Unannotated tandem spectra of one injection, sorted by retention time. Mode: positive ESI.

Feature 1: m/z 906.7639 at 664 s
m/e | RelativeIntensity
549.4879 | 4
577.5185 | 23
579.5333 | 4
605.5496 | 100
607.5652 | 71
633.5792 | 30
661.6123 | 3
906.7581 | 6

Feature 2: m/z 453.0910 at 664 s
m/e | RelativeIntensity
217.0172 | 31
259.0639 | 100
259.0842 | 4
453.0948 | 47

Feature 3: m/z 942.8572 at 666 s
m/e | RelativeIntensity
575.5012 | 4
577.5184 | 3
601.5134 | 1
603.5356 | 10
641.5471 | 1
643.4672 | 1
643.5643 | 14
643.6130 | 1
645.5780 | 5
645.6035 | 1
647.5696 | 2
655.5656 | 1
657.5667 | 1
660.5924 | 1
669.4771 | 1
669.5822 | 4
671.5964 | 1
925.8424 | 1
937.8200 | 10
939.8170 | 1
942.8469 | 100

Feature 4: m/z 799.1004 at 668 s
m/e | RelativeIntensity
217.0181 | 48
393.0405 | 3
411.0452 | 100
587.0546 | 6
605.0740 | 27
799.0989 | 14

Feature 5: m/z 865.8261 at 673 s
m/e | RelativeIntensity
184.0757 | 4
497.3070 | 2
563.5430 | 2
564.5229 | 12
565.5237 | 2
565.5533 | 12
565.5658 | 20
566.5526 | 100
566.5876 | 7
578.5054 | 12
580.5432 | 2
591.5635 | 43
592.5695 | 72
597.4769 | 5
780.5422 | 50
783.5682 | 14
805.5956 | 19
807.5833 | 6
818.6326 | 6
848.8224 | 12
865.8195 | 72

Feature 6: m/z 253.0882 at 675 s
m/e | RelativeIntensity
59.0647 | 43
88.9385 | 3
114.9531 | 3
116.9691 | 79
134.9794 | 6
152.9892 | 3
195.0363 | 100
253.0894 | 9

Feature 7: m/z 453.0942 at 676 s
m/e | RelativeIntensity
217.0191 | 34
258.2504 | 2
259.0649 | 100
453.0930 | 22

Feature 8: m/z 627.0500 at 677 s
m/e | RelativeIntensity
217.0171 | 15
239.0000 | 100
348.8717 | 7
353.0424 | 3
393.0336 | 35
433.0268 | 60
450.9761 | 17
522.8970 | 3
540.8869 | 9
584.9409 | 2
609.0430 | 45
627.0578 | 23

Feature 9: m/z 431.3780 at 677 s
m/e | RelativeIntensity
116.9690 | 23
134.9792 | 4
195.0362 | 75
237.0829 | 100
431.3771 | 17

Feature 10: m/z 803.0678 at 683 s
m/e | RelativeIntensity
217.0175 | 5
377.0614 | 2
393.0354 | 100
609.0451 | 42
803.0701 | 42

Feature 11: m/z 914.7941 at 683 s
m/e | RelativeIntensity
165.0918 | 12
179.1064 | 1
429.3727 | 7
486.4299 | 20
832.5675 | 1
911.8688 | 1
911.8933 | 1
914.7933 | 100

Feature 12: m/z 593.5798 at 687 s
m/e | RelativeIntensity
57.0764 | 2
71.0898 | 1
169.1966 | 1
195.0363 | 6
312.8850 | 1
399.2375 | 4
593.5873 | 100

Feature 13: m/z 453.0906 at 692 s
m/e | RelativeIntensity
217.0176 | 35
259.0653 | 100
453.0918 | 27

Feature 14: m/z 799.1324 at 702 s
m/e | RelativeIntensity
217.0176 | 51
393.0354 | 2
411.0453 | 100
587.0564 | 6
605.0730 | 31
781.0806 | 3

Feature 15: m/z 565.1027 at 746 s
m/e | RelativeIntensity
116.9686 | 3
195.0356 | 27
268.9496 | 3
310.9964 | 6
329.0072 | 14
353.0433 | 2
371.0540 | 100

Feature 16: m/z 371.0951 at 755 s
m/e | RelativeIntensity
116.9687 | 49
118.9843 | 2
134.9792 | 5
159.0152 | 3
184.8553 | 5
195.0357 | 100
252.9556 | 2
266.9980 | 3
268.9495 | 11
294.9998 | 3
310.9962 | 13
329.0072 | 29
353.0437 | 6
355.0691 | 3

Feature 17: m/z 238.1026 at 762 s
m/e | RelativeIntensity
84.0840 | 3
88.9381 | 7
114.9529 | 4
115.9551 | 2
116.9687 | 100
117.9721 | 52
134.9782 | 7
135.9820 | 4
152.9897 | 2
195.0359 | 45
196.0396 | 90
196.1099 | 2
196.1435 | 3

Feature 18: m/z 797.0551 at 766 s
m/e | RelativeIntensity
340.8999 | 2
411.0457 | 3
427.0104 | 10
455.0099 | 3
500.9250 | 3
560.9816 | 2
603.0282 | 100
753.0540 | 3
797.0565 | 58

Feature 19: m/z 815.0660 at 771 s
m/e | RelativeIntensity
324.9075 | 5
427.0108 | 60
445.0215 | 4
603.0288 | 100
621.0391 | 96
797.0551 | 69
815.0679 | 45

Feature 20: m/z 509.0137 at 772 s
m/e | RelativeIntensity
128.9522 | 2
272.9742 | 18
362.8826 | 7
364.8997 | 2
426.9662 | 3
448.9912 | 100
450.9656 | 2
451.3260 | 2
466.9962 | 4
509.0176 | 10

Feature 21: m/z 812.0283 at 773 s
m/e | RelativeIntensity
441.9866 | 11
515.8987 | 5
531.8964 | 2
575.9581 | 3
618.0034 | 100
812.0316 | 27

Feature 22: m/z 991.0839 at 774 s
m/e | RelativeIntensity
427.0094 | 4
603.0290 | 100
797.0579 | 87
973.0737 | 33
991.0778 | 10

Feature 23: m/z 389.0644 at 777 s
m/e | RelativeIntensity
116.9688 | 16
134.9786 | 2
195.0361 | 100
329.0056 | 3
371.0542 | 50
389.0644 | 28

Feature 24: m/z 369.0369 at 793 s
m/e | RelativeIntensity
116.9665 | 11
156.9991 | 10
193.0158 | 3
195.0338 | 35
326.9893 | 24
369.0345 | 100

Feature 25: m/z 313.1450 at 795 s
m/e | RelativeIntensity
91.0568 | 77
118.0868 | 21
118.0982 | 3
119.0899 | 30
149.0227 | 100
205.0858 | 33
239.0670 | 4
313.1462 | 37

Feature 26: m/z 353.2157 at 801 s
m/e | RelativeIntensity
116.9684 | 3
146.8736 | 13
148.8887 | 23
195.0368 | 17
232.9824 | 100
233.0050 | 3
233.9885 | 8
250.9920 | 3
293.0038 | 96
353.2127 | 17

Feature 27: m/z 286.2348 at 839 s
m/e | RelativeIntensity
135.1162 | 3
141.1304 | 14
215.1804 | 4
251.2010 | 64
269.2133 | 100
286.2382 | 18

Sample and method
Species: Homo sapiens
Sample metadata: method: QTOF positive mode; material: plasma
Title: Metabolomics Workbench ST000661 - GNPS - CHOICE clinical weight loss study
